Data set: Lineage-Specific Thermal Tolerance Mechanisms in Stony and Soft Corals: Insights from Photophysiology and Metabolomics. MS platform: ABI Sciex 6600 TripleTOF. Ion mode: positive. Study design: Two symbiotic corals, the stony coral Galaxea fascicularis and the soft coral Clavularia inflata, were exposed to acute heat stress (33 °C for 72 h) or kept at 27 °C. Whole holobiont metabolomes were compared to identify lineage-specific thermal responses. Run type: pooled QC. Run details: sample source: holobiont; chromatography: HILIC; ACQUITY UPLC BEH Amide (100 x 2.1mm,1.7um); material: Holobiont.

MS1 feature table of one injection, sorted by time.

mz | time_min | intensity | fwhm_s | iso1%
441.368 | 2.43 | 2.8e6 | 3 | -
155.082 | 2.43 | 1.5e6 | 7 | -
203.129 | 2.43 | 1.1e6 | 7 | -
390.275 | 2.44 | 4.2e6 | 18 | -
744.580 | 2.44 | 2.4e6 | 3 | -
770.555 | 2.44 | 2.1e6 | 4 | -
746.557 | 2.44 | 1.9e6 | 6 | -
140.082 | 2.44 | 1.3e6 | 5 | -
844.603 | 2.45 | 9.9e6 | 7 | 49
760.583 | 2.45 | 9.2e6 | 5 | 46
351.301 | 2.45 | 8.1e6 | 3 | -
302.305 | 2.45 | 6.4e6 | 11 | 29
447.161 | 2.45 | 3.2e6 | 20 | -
862.570 | 2.45 | 2.9e6 | 3 | -
436.353 | 2.45 | 2.8e6 | 3 | -
783.572 | 2.45 | 2.4e6 | 8 | -
888.598 | 2.45 | 2.4e6 | 12 | -
690.273 | 2.45 | 1.5e6 | 3 | -
427.353 | 2.46 | 1.6e7 | 3 | -
832.593 | 2.46 | 1.4e7 | 4 | 45
758.568 | 2.46 | 5.7e6 | 5 | 61
748.570 | 2.46 | 4.4e6 | 4 | 40
476.346 | 2.46 | 3.3e6 | 3 | -
388.296 | 2.46 | 3.2e6 | 3 | -
558.229 | 2.46 | 2.9e6 | 11 | -
756.550 | 2.46 | 2.2e6 | 3 | -
766.536 | 2.46 | 2.1e6 | 9 | -
337.103 | 2.46 | 1.4e6 | 5 | -
132.102 | 2.46 | 1.2e6 | 8 | -
156.150 | 2.47 | 1.2e7 | 4 | -
760.644 | 2.47 | 1.0e7 | 7 | 49
738.661 | 2.47 | 4.0e6 | 5 | 55
533.198 | 2.47 | 3.6e6 | 9 | -
750.584 | 2.47 | 3.4e6 | 3 | -
389.192 | 2.47 | 3.2e6 | 16 | -
256.263 | 2.47 | 2.4e6 | 5 | -
644.230 | 2.47 | 1.9e6 | 20 | -
726.622 | 2.47 | 1.3e6 | 7 | -
774.660 | 2.47 | 1.0e6 | 5 | -
651.253 | 2.47 | 9.9e5 | 3 | -
258.279 | 2.48 | 1.2e7 | 3 | -
757.617 | 2.48 | 4.0e6 | 8 | -
472.192 | 2.48 | 3.4e6 | 8 | -
786.660 | 2.48 | 3.3e6 | 6 | -
784.646 | 2.48 | 2.6e6 | 6 | 65
770.632 | 2.48 | 1.8e6 | 5 | -
772.645 | 2.48 | 1.5e6 | 5 | -
494.177 | 2.48 | 1.3e6 | 10 | -
363.217 | 2.48 | 1.2e6 | 5 | -
81.402 | 2.48 | 1.1e6 | 3 | -
758.629 | 2.49 | 1.5e7 | 7 | 48
746.630 | 2.49 | 7.3e6 | 7 | 53
675.266 | 2.49 | 6.7e6 | 3 | 59
440.348 | 2.49 | 4.2e6 | 3 | -
806.630 | 2.49 | 3.4e6 | 5 | 58
128.143 | 2.49 | 3.0e6 | 3 | -
892.629 | 2.49 | 3.0e6 | 3 | -
712.637 | 2.49 | 2.8e6 | 9 | -
864.572 | 2.49 | 1.8e6 | 6 | -
460.399 | 2.49 | 1.5e6 | 3 | -
300.290 | 2.50 | 1.2e7 | 3 | -
448.342 | 2.50 | 8.2e6 | 5 | 30
744.615 | 2.50 | 7.9e6 | 8 | -
356.144 | 2.50 | 7.9e6 | 5 | -
125.082 | 2.50 | 4.7e6 | 36 | -
784.582 | 2.50 | 3.3e6 | 4 | 62
342.206 | 2.50 | 3.3e6 | 3 | -
78.399 | 2.50 | 1.4e6 | 5 | -
728.581 | 2.51 | 1.5e7 | 8 | 51
778.596 | 2.51 | 9.2e6 | 5 | 46
756.613 | 2.51 | 8.9e6 | 7 | -
78.287 | 2.51 | 3.3e6 | 4 | -
860.599 | 2.51 | 3.2e6 | 6 | 62
446.326 | 2.51 | 2.8e6 | 5 | -
512.187 | 2.51 | 2.1e6 | 7 | -
225.123 | 2.51 | 1.3e6 | 8 | -
81.178 | 2.51 | 1.2e6 | 4 | -
752.582 | 2.52 | 1.2e7 | 5 | 53
286.310 | 2.52 | 1.2e7 | 3 | -
774.566 | 2.52 | 7.5e6 | 4 | 53
268.300 | 2.52 | 6.4e6 | 3 | -
754.596 | 2.52 | 6.3e6 | 7 | 56
74.287 | 2.52 | 6.2e6 | 3 | -
780.615 | 2.52 | 5.6e6 | 5 | 63
416.203 | 2.52 | 3.8e6 | 11 | -
850.592 | 2.52 | 2.9e6 | 11 | 51
76.954 | 2.52 | 2.5e6 | 5 | -
326.134 | 2.52 | 1.8e6 | 5 | -
92.068 | 2.52 | 1.8e6 | 3 | -
617.456 | 2.52 | 1.3e6 | 5 | -
78.511 | 2.52 | 1.2e6 | 4 | -
77.065 | 2.52 | 1.1e6 | 3 | -
720.613 | 2.54 | 1.0e7 | 7 | 43
722.629 | 2.54 | 9.6e6 | 7 | 55
814.593 | 2.54 | 8.3e6 | 5 | 59
750.567 | 2.54 | 6.9e6 | 5 | 60
740.581 | 2.54 | 5.4e6 | 4 | 57
344.316 | 2.54 | 5.3e6 | 3 | -
372.383 | 2.54 | 4.7e6 | 3 | -
784.545 | 2.54 | 2.7e6 | 5 | -
868.678 | 2.54 | 2.3e6 | 11 | 44
78.063 | 2.54 | 2.3e6 | 7 | -
607.183 | 2.54 | 2.0e6 | 9 | -
141.139 | 2.54 | 1.8e6 | 5 | -
911.644 | 2.54 | 1.8e6 | 3 | -
79.620 | 2.54 | 1.3e6 | 5 | -
164.082 | 2.54 | 1.0e6 | 5 | -
700.550 | 2.55 | 1.5e7 | 7 | 52
734.627 | 2.55 | 6.9e6 | 8 | 45
742.598 | 2.55 | 6.4e6 | 7 | 58
71.172 | 2.55 | 5.3e6 | 5 | -
840.648 | 2.55 | 3.9e6 | 5 | 56
736.643 | 2.55 | 3.7e6 | 6 | 56
380.279 | 2.55 | 3.4e6 | 6 | -
74.063 | 2.55 | 3.4e6 | 3 | -
775.627 | 2.55 | 2.9e6 | 14 | -
199.009 | 2.55 | 2.8e6 | 3 | -
722.535 | 2.55 | 2.8e6 | 4 | -
715.503 | 2.55 | 2.4e6 | 3 | -
77.178 | 2.55 | 2.1e6 | 5 | -
748.551 | 2.55 | 1.7e6 | 3 | -
992.593 | 2.55 | 1.4e6 | 9 | -
826.593 | 2.56 | 1.1e7 | 4 | -
72.730 | 2.56 | 7.2e6 | 5 | -
75.844 | 2.56 | 5.9e6 | 4 | -
745.619 | 2.56 | 4.5e6 | 8 | -
724.644 | 2.56 | 4.5e6 | 9 | 46
724.549 | 2.56 | 4.4e6 | 5 | 53
75.397 | 2.56 | 3.7e6 | 5 | -
747.597 | 2.56 | 3.6e6 | 13 | -
75.621 | 2.56 | 3.5e6 | 6 | -
370.161 | 2.56 | 3.4e6 | 3 | -
259.129 | 2.56 | 2.8e6 | 8 | -
402.187 | 2.56 | 2.6e6 | 8 | -
73.839 | 2.56 | 2.5e6 | 5 | -
223.108 | 2.56 | 2.4e6 | 11 | -
75.732 | 2.56 | 1.5e6 | 4 | -
75.508 | 2.56 | 1.5e6 | 3 | -
309.242 | 2.56 | 9.9e5 | 5 | -
662.535 | 2.57 | 1.2e7 | 6 | 45
142.097 | 2.57 | 5.8e6 | 5 | -
710.535 | 2.57 | 5.0e6 | 4 | -
115.123 | 2.57 | 4.2e6 | 4 | -
74.399 | 2.57 | 4.0e6 | 4 | -
70.948 | 2.57 | 3.8e6 | 3 | -
711.538 | 2.57 | 3.7e6 | 3 | -
77.402 | 2.57 | 2.3e6 | 5 | -
613.482 | 2.57 | 2.1e6 | 8 | -
74.175 | 2.57 | 1.9e6 | 5 | -
75.844 | 2.58 | 8.1e6 | 3 | -
337.321 | 2.58 | 8.0e6 | 3 | -
447.197 | 2.58 | 4.9e6 | 7 | -
708.519 | 2.58 | 4.3e6 | 3 | -
692.546 | 2.58 | 3.9e6 | 5 | -
75.956 | 2.58 | 3.3e6 | 5 | -
72.282 | 2.58 | 2.8e6 | 5 | -
778.651 | 2.58 | 2.6e6 | 9 | -
562.201 | 2.58 | 1.6e6 | 13 | -
127.087 | 2.59 | 1.3e7 | 20 | -
712.550 | 2.59 | 1.2e7 | 5 | 55
74.287 | 2.59 | 1.1e7 | 5 | -
686.536 | 2.59 | 8.2e6 | 6 | 45
124.024 | 2.59 | 7.5e6 | 13 | -
72.841 | 2.59 | 6.0e6 | 3 | -
660.522 | 2.59 | 4.7e6 | 8 | 49
102.128 | 2.59 | 3.4e6 | 3 | -
144.032 | 2.59 | 1.9e6 | 8 | -
70.724 | 2.59 | 1.6e6 | 5 | -
690.529 | 2.59 | 1.5e6 | 6 | -
142.035 | 2.60 | 1.1e7 | 13 | -
206.046 | 2.60 | 8.8e6 | 5 | -
181.028 | 2.60 | 8.7e6 | 16 | -
684.521 | 2.60 | 6.6e6 | 4 | 40
72.506 | 2.60 | 6.0e6 | 6 | -
71.284 | 2.60 | 5.0e6 | 4 | -
774.624 | 2.60 | 5.0e6 | 13 | -
183.061 | 2.60 | 4.9e6 | 13 | -
634.504 | 2.60 | 4.4e6 | 5 | 50
299.163 | 2.60 | 3.7e6 | 4 | -
234.020 | 2.60 | 3.5e6 | 5 | -
158.012 | 2.60 | 3.2e6 | 7 | -
760.608 | 2.60 | 2.6e6 | 13 | 62
72.617 | 2.60 | 2.5e6 | 6 | -
768.634 | 2.60 | 2.3e6 | 5 | -
804.670 | 2.60 | 2.2e6 | 7 | -
802.655 | 2.60 | 2.0e6 | 9 | -
792.255 | 2.60 | 2.0e6 | 3 | -
788.640 | 2.60 | 1.6e6 | 8 | -
413.102 | 2.60 | 1.6e6 | 3 | -
222.020 | 2.60 | 1.5e6 | 3 | -
140.002 | 2.61 | 1.5e7 | 15 | -
218.046 | 2.61 | 1.4e7 | 5 | -
71.173 | 2.61 | 1.3e7 | 5 | -
688.493 | 2.61 | 6.7e6 | 3 | -
311.163 | 2.61 | 4.8e6 | 4 | -
672.520 | 2.61 | 4.7e6 | 5 | -
620.489 | 2.61 | 3.6e6 | 4 | -
98.097 | 2.61 | 3.4e6 | 8 | -
736.571 | 2.61 | 3.3e6 | 6 | 45
804.254 | 2.61 | 2.9e6 | 5 | 62
790.656 | 2.61 | 2.7e6 | 7 | 74
1002.613 | 2.61 | 2.7e6 | 6 | -
401.102 | 2.61 | 2.3e6 | 3 | -
437.153 | 2.61 | 2.0e6 | 7 | -
803.659 | 2.61 | 1.9e6 | 6 | -
385.274 | 2.61 | 1.6e6 | 6 | -
776.639 | 2.62 | 1.5e7 | 7 | 47
610.504 | 2.62 | 1.3e7 | 6 | 35
70.949 | 2.62 | 5.9e6 | 4 | -
661.483 | 2.62 | 3.8e6 | 5 | -
98.975 | 2.62 | 3.7e6 | 12 | -
71.060 | 2.62 | 2.2e6 | 7 | -
772.609 | 2.62 | 2.1e6 | 11 | -
160.045 | 2.62 | 2.1e6 | 14 | -
792.578 | 2.62 | 1.9e6 | 10 | -
846.613 | 2.62 | 1.6e6 | 4 | -
740.602 | 2.62 | 1.5e6 | 9 | -
397.160 | 2.63 | 1.3e7 | 6 | 17
429.187 | 2.63 | 1.0e7 | 3 | -
384.176 | 2.63 | 9.5e6 | 5 | -
554.235 | 2.63 | 8.0e6 | 7 | 36
672.261 | 2.63 | 5.3e6 | 3 | -
738.624 | 2.63 | 4.9e6 | 7 | 58
400.171 | 2.63 | 4.9e6 | 5 | -
797.308 | 2.63 | 4.5e6 | 5 | -
522.208 | 2.63 | 4.2e6 | 3 | -
290.123 | 2.63 | 4.1e6 | 3 | -
351.118 | 2.63 | 4.0e6 | 3 | -
337.103 | 2.63 | 3.7e6 | 12 | -
356.145 | 2.63 | 3.6e6 | 4 | -
547.213 | 2.63 | 3.6e6 | 6 | -
258.097 | 2.63 | 3.3e6 | 8 | -
654.252 | 2.63 | 2.7e6 | 7 | -
633.240 | 2.63 | 2.3e6 | 7 | -
272.113 | 2.63 | 2.3e6 | 7 | -
550.222 | 2.63 | 1.8e6 | 11 | -
183.117 | 2.63 | 1.6e6 | 4 | -
440.166 | 2.63 | 1.5e6 | 3 | -
265.165 | 2.65 | 1.5e7 | 3 | -
636.499 | 2.65 | 1.5e7 | 3 | 46
177.112 | 2.65 | 1.3e7 | 3 | -
364.269 | 2.65 | 1.1e7 | 3 | -
89.060 | 2.65 | 8.0e6 | 3 | -
458.177 | 2.65 | 6.9e6 | 4 | -
762.624 | 2.65 | 6.2e6 | 9 | 74
133.086 | 2.65 | 6.0e6 | 3 | -
830.589 | 2.65 | 2.9e6 | 4 | -
173.133 | 2.65 | 2.8e6 | 7 | -
70.548 | 2.65 | 2.3e6 | 3 | -
345.242 | 2.65 | 2.0e6 | 6 | -
432.197 | 2.65 | 1.7e6 | 4 | -
123.067 | 2.65 | 1.7e6 | 26 | -
493.279 | 2.65 | 1.6e6 | 7 | -
414.187 | 2.65 | 1.5e6 | 3 | -
285.221 | 2.66 | 6.6e6 | 4 | -
988.599 | 2.66 | 4.5e6 | 3 | 80
712.573 | 2.66 | 3.4e6 | 3 | -
615.441 | 2.66 | 3.2e6 | 3 | -
686.476 | 2.66 | 2.9e6 | 3 | -
608.468 | 2.66 | 2.8e6 | 3 | -
201.164 | 2.66 | 2.6e6 | 4 | -
464.337 | 2.66 | 2.6e6 | 7 | -
995.515 | 2.66 | 2.2e6 | 5 | -
70.384 | 2.66 | 2.2e6 | 3 | -
91.054 | 2.66 | 2.0e6 | 8 | -
185.133 | 2.66 | 1.7e6 | 6 | -
172.087 | 2.66 | 1.5e6 | 88 | -
215.179 | 2.66 | 1.3e6 | 7 | -
734.593 | 2.67 | 1.1e7 | 5 | 44
732.577 | 2.67 | 8.2e6 | 7 | 47
132.102 | 2.67 | 7.4e6 | 5 | -
746.593 | 2.67 | 6.0e6 | 13 | -
241.195 | 2.67 | 5.5e6 | 6 | -
267.211 | 2.67 | 5.5e6 | 4 | -
990.614 | 2.67 | 4.9e6 | 4 | -
617.456 | 2.67 | 3.9e6 | 4 | 48
161.132 | 2.67 | 3.0e6 | 7 | -
997.527 | 2.67 | 2.9e6 | 6 | -
621.452 | 2.67 | 2.8e6 | 4 | -
239.179 | 2.67 | 2.7e6 | 7 | -
70.608 | 2.67 | 2.6e6 | 5 | -
730.563 | 2.67 | 2.3e6 | 10 | -
752.639 | 2.67 | 2.2e6 | 9 | 60
582.451 | 2.67 | 2.2e6 | 3 | -
159.117 | 2.67 | 2.1e6 | 5 | -
734.556 | 2.67 | 1.5e6 | 11 | -
213.164 | 2.67 | 1.5e6 | 5 | -
293.113 | 2.67 | 1.4e6 | 11 | -
349.237 | 2.67 | 1.2e6 | 6 | -
450.187 | 2.67 | 1.2e6 | 11 | -
722.593 | 2.68 | 1.6e7 | 7 | 52
101.107 | 2.68 | 9.4e6 | 4 | -
724.608 | 2.68 | 8.6e6 | 7 | 50
580.436 | 2.68 | 4.7e6 | 3 | -
962.584 | 2.68 | 4.7e6 | 4 | 66
736.608 | 2.68 | 4.5e6 | 8 | 49
418.182 | 2.68 | 3.2e6 | 9 | -
175.148 | 2.68 | 2.5e6 | 4 | -
351.253 | 2.68 | 2.4e6 | 8 | -
744.579 | 2.68 | 2.2e6 | 8 | -
742.562 | 2.68 | 1.9e6 | 5 | -
171.117 | 2.68 | 1.8e6 | 5 | -
375.176 | 2.68 | 1.8e6 | 26 | -
754.654 | 2.68 | 1.6e6 | 3 | -
769.587 | 2.68 | 1.3e6 | 3 | -
710.593 | 2.69 | 1.3e7 | 7 | 52
325.140 | 2.69 | 8.8e6 | 5 | -
718.561 | 2.69 | 7.2e6 | 12 | 50
337.274 | 2.69 | 7.0e6 | 6 | -
259.206 | 2.69 | 6.8e6 | 5 | 19
726.624 | 2.69 | 5.8e6 | 5 | 46
591.441 | 2.69 | 5.7e6 | 4 | 34
706.562 | 2.69 | 5.0e6 | 5 | 51
539.289 | 2.69 | 5.0e6 | 3 | -
964.599 | 2.69 | 4.6e6 | 5 | 45
309.243 | 2.69 | 4.4e6 | 5 | -
257.190 | 2.69 | 4.3e6 | 6 | -
423.137 | 2.69 | 3.9e6 | 4 | -
589.426 | 2.69 | 3.2e6 | 4 | -
323.088 | 2.69 | 2.9e6 | 5 | -
615.498 | 2.69 | 2.8e6 | 6 | 46
587.229 | 2.69 | 2.3e6 | 11 | -
740.639 | 2.69 | 2.3e6 | 5 | -
690.370 | 2.69 | 2.2e6 | 11 | -
693.550 | 2.69 | 2.0e6 | 12 | -
265.119 | 2.69 | 2.0e6 | 6 | -
187.098 | 2.69 | 2.0e6 | 27 | -
716.548 | 2.69 | 1.8e6 | 14 | -
695.325 | 2.69 | 1.7e6 | 10 | -
251.103 | 2.69 | 1.7e6 | 11 | -
494.177 | 2.69 | 1.6e6 | 19 | -
118.065 | 2.69 | 1.6e6 | 7 | -
251.066 | 2.69 | 1.4e6 | 3 | -
991.498 | 2.69 | 1.0e6 | 3 | -
668.547 | 2.70 | 1.4e7 | 7 | 42
313.274 | 2.70 | 1.2e7 | 4 | 20
369.129 | 2.70 | 1.2e7 | 6 | 19
613.482 | 2.70 | 8.6e6 | 5 | 45
680.546 | 2.70 | 7.5e6 | 7 | 45
579.280 | 2.70 | 7.3e6 | 3 | -
279.098 | 2.70 | 5.0e6 | 6 | -
297.145 | 2.70 | 3.9e6 | 5 | -
574.326 | 2.70 | 3.8e6 | 4 | -
356.134 | 2.70 | 3.5e6 | 3 | -
971.511 | 2.70 | 3.1e6 | 3 | -
704.547 | 2.70 | 2.9e6 | 4 | -
593.456 | 2.70 | 2.8e6 | 5 | -
684.541 | 2.70 | 2.8e6 | 3 | -
307.227 | 2.70 | 2.1e6 | 3 | -
688.354 | 2.70 | 2.0e6 | 6 | -
973.525 | 2.70 | 1.8e6 | 3 | -
261.221 | 2.70 | 1.5e6 | 3 | -
595.472 | 2.70 | 1.5e6 | 4 | -
339.290 | 2.70 | 1.2e6 | 5 | -
378.321 | 2.71 | 1.5e7 | 3 | 25
609.199 | 2.71 | 1.4e7 | 4 | 49
666.531 | 2.71 | 8.7e6 | 5 | 44
650.225 | 2.71 | 6.9e6 | 5 | 41
379.209 | 2.71 | 6.4e6 | 3 | -
518.421 | 2.71 | 6.4e6 | 3 | 40
318.300 | 2.71 | 4.4e6 | 6 | -
549.178 | 2.71 | 4.0e6 | 7 | 51
608.190 | 2.71 | 2.8e6 | 5 | -
585.451 | 2.71 | 2.6e6 | 5 | -
591.188 | 2.71 | 2.5e6 | 5 | -
404.167 | 2.71 | 2.4e6 | 14 | -
928.598 | 2.71 | 2.4e6 | 4 | -
930.614 | 2.71 | 2.1e6 | 3 | -
589.483 | 2.71 | 2.1e6 | 4 | -
931.539 | 2.71 | 1.8e6 | 3 | -
652.516 | 2.71 | 1.5e6 | 9 | -
678.530 | 2.71 | 1.3e6 | 4 | -
708.578 | 2.72 | 1.3e7 | 7 | 48
698.592 | 2.72 | 9.9e6 | 7 | 37
684.576 | 2.72 | 6.8e6 | 15 | 41
654.531 | 2.72 | 6.2e6 | 15 | 40
311.258 | 2.72 | 3.9e6 | 5 | -
670.526 | 2.72 | 3.5e6 | 4 | 54
926.583 | 2.72 | 2.7e6 | 3 | 44
631.181 | 2.72 | 2.7e6 | 3 | -
587.467 | 2.72 | 2.6e6 | 4 | -
690.532 | 2.72 | 1.9e6 | 4 | -
933.553 | 2.72 | 1.7e6 | 3 | -
137.082 | 2.72 | 1.6e6 | 18 | -
790.619 | 2.72 | 1.5e6 | 9 | -
225.113 | 2.72 | 1.4e6 | 5 | -
664.517 | 2.72 | 1.3e6 | 3 | -
934.644 | 2.72 | 1.2e6 | 3 | -
682.562 | 2.73 | 1.5e7 | 8 | 42
295.238 | 2.73 | 9.4e6 | 3 | -
640.516 | 2.73 | 2.5e6 | 7 | 49
276.108 | 2.73 | 2.4e6 | 5 | -
146.081 | 2.73 | 1.7e6 | 14 | -
766.581 | 2.73 | 1.4e6 | 3 | -
341.135 | 2.73 | 1.3e6 | 17 | -
230.140 | 2.73 | 1.2e6 | 74 | -
199.009 | 2.73 | 1.2e6 | 4 | -
166.072 | 2.73 | 1.2e6 | 5 | -
358.161 | 2.73 | 1.1e6 | 14 | -
100.076 | 2.74 | 1.0e7 | 17 | -
